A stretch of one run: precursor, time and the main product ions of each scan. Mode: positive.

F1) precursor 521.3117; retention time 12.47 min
'121.043': 1273
'133.080': 1864
'134.996': 1500
'144.078': 1772
'147.081': 1727
'165.089': 1864
'190.904': 2500
'210.125': 1273
'232.128': 2590
'233.139': 1455
'234.186': 2136
'254.138': 1682
'320.690': 1772
'326.212': 1500
'453.282': 1545
'455.255': 2500
'455.750': 2273
'481.273': 1273
'485.353': 1318
'503.304': 1591
'511.317': 2773
'521.310': 10000

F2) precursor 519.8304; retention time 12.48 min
'89.062': 10000
'121.066': 3333
'133.086': 6587
'166.097': 3416
'177.112': 4309
'179.132': 3171
'188.106': 6665
'221.145': 3496
'233.192': 4714
'254.150': 5283
'359.201': 3416
'360.209': 3416
'452.789': 5205
'453.787': 3333
'455.752': 4146
'503.309': 5039
'508.838': 6992
'509.338': 3901
'511.333': 3496
'511.825': 6748
'511.887': 3416
'517.353': 8457

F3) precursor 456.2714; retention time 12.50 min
'85.103': 498
'102.065': 659
'121.070': 659
'177.114': 611
'187.110': 498
'188.100': 964
'204.108': 466
'210.118': 692
'233.190': 515
'254.135': 466
'276.165': 900
'327.208': 530
'329.152': 434
'389.213': 579
'390.215': 547
'393.207': 627
'403.320': 450
'418.502': 482
'445.271': 434
'453.304': 482
'454.227': 563
'456.269': 10000

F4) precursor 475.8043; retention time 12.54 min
'80.056': 2532
'89.062': 4507
'133.085': 5928
'166.092': 6479
'177.118': 3518
'188.107': 2900
'210.117': 4507
'221.142': 3518
'233.191': 3579
'235.134': 2593
'277.214': 3889
'360.205': 3086
'408.743': 3025
'411.236': 10000
'411.728': 4629
'459.275': 6172
'464.814': 4321
'465.310': 4136
'467.283': 5742
'467.792': 5122
'473.277': 2778
'475.803': 6357

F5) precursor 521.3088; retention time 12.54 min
'87.043': 944
'89.062': 1195
'121.063': 2327
'131.075': 818
'133.084': 944
'166.089': 1100
'216.001': 818
'226.950': 1289
'234.187': 849
'254.141': 2296
'277.188': 881
'304.200': 1226
'343.212': 944
'364.168': 818
'405.194': 944
'449.216': 818
'503.314': 2013
'504.321': 1257
'511.343': 1038
'511.818': 1541
'512.320': 818
'521.303': 10000

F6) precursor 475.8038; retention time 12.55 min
'89.060': 6831
'121.063': 2583
'133.086': 6792
'155.098': 2208
'166.090': 2125
'177.110': 3542
'203.117': 2375
'209.119': 1917
'210.117': 5791
'221.137': 2876
'235.132': 2749
'277.210': 2125
'326.208': 2208
'326.717': 2834
'409.250': 3167
'411.232': 10000
'411.737': 2167
'459.286': 9292
'460.280': 3250
'467.297': 4583
'467.789': 1917
'473.259': 2250

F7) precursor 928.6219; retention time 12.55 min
'133.087': 1499
'165.092': 811
'175.133': 600
'177.116': 934
'233.191': 1270
'277.212': 652
'321.245': 617
'456.252': 600
'464.268': 741
'625.405': 741
'669.406': 600
'711.445': 652
'713.445': 1376
'714.450': 741
'757.471': 4038
'758.478': 2522
'759.483': 759
'911.598': 970
'912.589': 1023
'924.022': 723
'925.034': 600
'928.619': 10000

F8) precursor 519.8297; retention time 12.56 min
'89.061': 10000
'131.070': 2379
'133.085': 3701
'134.089': 1454
'159.122': 1498
'175.122': 1454
'190.900': 2512
'243.152': 2026
'254.136': 1586
'276.164': 1674
'277.212': 2644
'293.059': 1454
'359.199': 1498
'393.202': 1851
'481.269': 2070
'503.292': 1851
'508.838': 4890
'511.321': 3525
'511.821': 3877
'517.351': 2600
'517.859': 1807
'519.834': 3921

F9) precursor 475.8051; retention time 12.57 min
'89.059': 8672
'133.086': 10000
'144.078': 2446
'147.082': 2181
'177.114': 2874
'188.106': 2925
'210.119': 2500
'233.186': 4309
'277.213': 6968
'305.160': 1915
'326.208': 2979
'398.222': 2128
'408.751': 2234
'411.224': 6860
'411.803': 1915
'437.234': 2607
'451.275': 2021
'459.277': 2712
'467.289': 4202
'467.794': 6274
'472.329': 2340
'472.759': 1915

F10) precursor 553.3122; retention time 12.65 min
'80.949': 544
'118.972': 399
'131.069': 381
'133.088': 399
'137.137': 598
'218.914': 399
'225.043': 362
'252.170': 616
'252.917': 544
'267.046': 598
'298.347': 362
'356.204': 381
'367.275': 435
'495.167': 399
'522.814': 598
'537.407': 399
'548.066': 435
'550.632': 1395
'551.320': 3750
'551.606': 616
'551.636': 670
'553.318': 10000

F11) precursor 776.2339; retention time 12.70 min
'223.063': 4788
'225.042': 6279
'281.053': 1525
'285.008': 3984
'286.011': 1410
'297.083': 4246
'299.060': 6162
'300.058': 3755
'355.071': 6641
'356.071': 1918
'357.066': 1918
'359.028': 2837
'371.099': 10000
'372.100': 4395
'373.100': 2410
'429.086': 1705
'445.123': 5063
'446.130': 1770
'447.124': 1459
'713.435': 1509
'773.452': 7163
'774.455': 2852

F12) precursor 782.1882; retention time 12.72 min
'89.058': 2119
'117.091': 1659
'121.059': 2763
'149.095': 1751
'163.113': 2719
'225.043': 2303
'233.194': 1751
'285.021': 1751
'287.009': 1613
'355.062': 2672
'357.057': 1566
'359.024': 1566
'361.034': 1889
'372.102': 1751
'373.091': 2488
'494.324': 1659
'581.366': 2996
'713.445': 5667
'714.459': 2719
'779.509': 1613
'780.511': 4746
'782.184': 10000

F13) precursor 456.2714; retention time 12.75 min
'89.062': 1089
'113.132': 645
'139.073': 533
'166.094': 555
'188.108': 578
'191.091': 533
'210.111': 778
'233.187': 911
'259.113': 511
'277.216': 1067
'326.195': 800
'370.236': 667
'383.651': 578
'389.714': 1489
'390.235': 1245
'404.256': 667
'407.201': 756
'437.239': 867
'446.269': 667
'451.235': 1022
'453.226': 911
'456.271': 10000

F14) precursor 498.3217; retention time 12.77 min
'89.059': 772
'124.086': 378
'133.085': 623
'149.095': 315
'177.113': 292
'221.138': 504
'232.132': 489
'233.188': 646
'253.137': 292
'289.684': 284
'431.260': 394
'433.247': 843
'433.752': 378
'487.318': 449
'489.310': 370
'489.812': 804
'490.314': 607
'495.255': 520
'495.320': 10000
'496.234': 307
'496.322': 3894
'498.324': 418

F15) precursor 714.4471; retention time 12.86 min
'171.062': 194
'199.093': 168
'215.087': 210
'243.120': 161
'257.135': 152
'287.146': 349
'303.142': 234
'347.169': 159
'375.202': 159
'463.252': 203
'479.244': 209
'641.339': 268
'710.495': 182
'711.494': 243
'714.448': 10000

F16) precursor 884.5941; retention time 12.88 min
'89.060': 1752
'121.065': 403
'133.085': 961
'135.077': 355
'149.098': 452
'184.887': 315
'209.121': 331
'233.192': 1437
'234.190': 823
'259.205': 291
'277.216': 1017
'321.246': 460
'561.059': 307
'581.365': 412
'642.354': 387
'713.446': 3640
'714.446': 2188
'715.446': 291
'867.574': 1428
'868.566': 541
'880.625': 299
'884.593': 10000

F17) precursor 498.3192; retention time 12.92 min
'87.044': 210
'89.062': 303
'133.091': 223
'177.112': 346
'226.954': 359
'232.129': 328
'233.189': 223
'277.222': 458
'304.694': 235
'407.196': 204
'408.222': 204
'431.269': 439
'460.283': 210
'489.823': 513
'493.321': 210
'494.054': 210
'494.315': 278
'495.320': 10000
'496.323': 1404

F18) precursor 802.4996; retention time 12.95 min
'178.897': 247
'185.072': 237
'215.092': 366
'243.126': 272
'257.137': 208
'271.153': 213
'287.147': 445
'291.141': 242
'303.139': 203
'331.173': 218
'375.198': 490
'463.248': 554
'523.262': 267
'551.311': 361
'567.306': 287
'669.403': 316
'671.380': 178
'781.522': 188
'798.544': 1197
'799.545': 479
'799.621': 178
'802.499': 10000

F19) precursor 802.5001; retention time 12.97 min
'89.059': 141
'133.089': 221
'171.061': 248
'215.089': 240
'234.191': 160
'243.117': 221
'276.112': 137
'277.212': 183
'278.225': 168
'287.152': 385
'331.166': 149
'375.204': 248
'391.190': 210
'463.254': 214
'507.283': 141
'669.409': 397
'715.456': 168
'729.385': 141
'798.550': 1118
'799.554': 442
'800.552': 328
'802.501': 10000

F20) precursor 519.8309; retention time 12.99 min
'89.061': 5684
'121.068': 3381
'133.088': 9062
'165.092': 2734
'190.901': 10000
'211.135': 3167
'221.146': 3167
'233.184': 3525
'257.055': 2805
'274.197': 3311
'322.246': 3022
'455.259': 4028
'455.753': 4675
'472.287': 3525
'481.260': 2661
'503.304': 6401
'508.842': 4316
'509.346': 4316
'509.833': 4102
'511.319': 2734
'511.837': 2805
'517.377': 5254

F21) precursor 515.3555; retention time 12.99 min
'89.061': 4170
'121.066': 2256
'133.086': 10000
'165.092': 1744
'177.111': 4851
'184.897': 1447
'190.901': 1575
'233.193': 6211
'234.188': 2128
'259.214': 1320
'277.212': 5063
'295.702': 1362
'326.211': 1489
'359.214': 2468
'365.267': 1447
'367.766': 1362
'403.234': 3533
'470.766': 1617
'508.300': 1362
'508.843': 3533
'511.320': 1617
'513.260': 1575

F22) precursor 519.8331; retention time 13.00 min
'89.060': 10000
'113.128': 2345
'123.063': 2690
'133.085': 5864
'165.096': 4551
'177.108': 3311
'177.125': 2345
'190.916': 3586
'221.132': 3311
'254.137': 5239
'277.214': 2690
'298.170': 2896
'437.225': 2690
'452.782': 2759
'453.274': 3035
'503.301': 6416
'508.844': 6274
'509.339': 4482
'511.312': 5449
'511.825': 4622
'517.348': 3103
'519.839': 2759

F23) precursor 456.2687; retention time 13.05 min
'113.137': 667
'151.971': 745
'163.081': 667
'166.089': 863
'178.114': 608
'184.887': 726
'188.109': 529
'190.900': 529
'209.109': 647
'210.121': 980
'235.134': 529
'254.142': 686
'271.149': 745
'284.165': 686
'285.812': 706
'290.810': 588
'304.160': 784
'326.711': 529
'389.719': 1078
'423.265': 608
'445.292': 863
'456.274': 10000

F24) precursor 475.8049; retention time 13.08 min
'89.060': 10000
'133.085': 8438
'144.074': 5610
'151.143': 1805
'165.095': 4390
'188.103': 2341
'209.107': 2439
'210.119': 1902
'287.142': 2244
'363.185': 2097
'371.232': 2146
'407.200': 2000
'408.748': 1951
'409.252': 2292
'411.229': 7949
'411.729': 2048
'459.283': 4194
'460.288': 2488
'464.813': 4194
'467.291': 1854
'467.795': 5269
'475.806': 2585

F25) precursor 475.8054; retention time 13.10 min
'89.060': 7099
'121.063': 2208
'133.087': 1991
'155.096': 1948
'166.093': 4589
'177.109': 3680
'188.103': 3592
'221.134': 1948
'243.153': 2381
'270.162': 1861
'408.752': 2295
'411.232': 5626
'411.730': 3246
'459.285': 10000
'460.291': 2858
'464.807': 2728
'465.325': 1819
'467.287': 5150
'467.788': 3204
'472.760': 1861
'473.347': 1732
'475.812': 5108

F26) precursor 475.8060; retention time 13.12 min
'87.046': 5225
'89.060': 10000
'133.087': 5674
'166.090': 5596
'173.100': 3284
'188.102': 4775
'209.116': 2837
'226.121': 2910
'232.126': 3359
'233.191': 3657
'248.131': 3208
'276.153': 3508
'277.215': 7163
'384.264': 3359
'407.198': 3059
'411.224': 6567
'459.279': 7686
'465.319': 4553
'467.291': 6865
'467.791': 3806
'473.347': 4775
'475.811': 3433

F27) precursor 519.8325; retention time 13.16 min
'89.058': 3613
'89.075': 1868
'90.062': 1687
'119.060': 1807
'133.087': 10000
'190.900': 5181
'220.866': 2108
'232.131': 2410
'233.187': 2289
'254.140': 1687
'359.189': 2771
'397.251': 2710
'408.742': 1989
'451.233': 1747
'452.235': 1927
'452.779': 1927
'455.264': 3071
'503.314': 1927
'511.312': 2771
'511.829': 2350
'516.792': 1747
'519.831': 5059

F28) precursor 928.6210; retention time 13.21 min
'89.059': 523
'121.063': 883
'133.060': 719
'133.087': 1487
'147.082': 523
'149.100': 621
'177.113': 997
'178.116': 523
'233.189': 2695
'277.216': 850
'278.216': 605
'361.242': 555
'537.339': 703
'587.548': 768
'625.390': 915
'669.401': 654
'757.467': 7515
'758.467': 3579
'759.474': 1323
'801.523': 605
'926.693': 751
'928.624': 10000

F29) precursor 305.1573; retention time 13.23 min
'113.061': 187
'196.096': 153
'303.140': 1368
'305.156': 10000

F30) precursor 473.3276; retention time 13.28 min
'89.061': 8477
'117.068': 1987
'121.063': 2384
'133.085': 3840
'134.088': 1987
'162.906': 2252
'165.093': 3840
'177.117': 4504
'209.109': 3445
'221.141': 2915
'233.204': 3774
'289.691': 2185
'304.184': 2450
'326.213': 2915
'341.184': 2119
'359.209': 7349
'411.730': 2847
'427.303': 2517
'451.239': 3245
'464.812': 2185
'465.316': 2847
'471.329': 10000

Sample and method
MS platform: maXis 4G
Run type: blank
Dataset: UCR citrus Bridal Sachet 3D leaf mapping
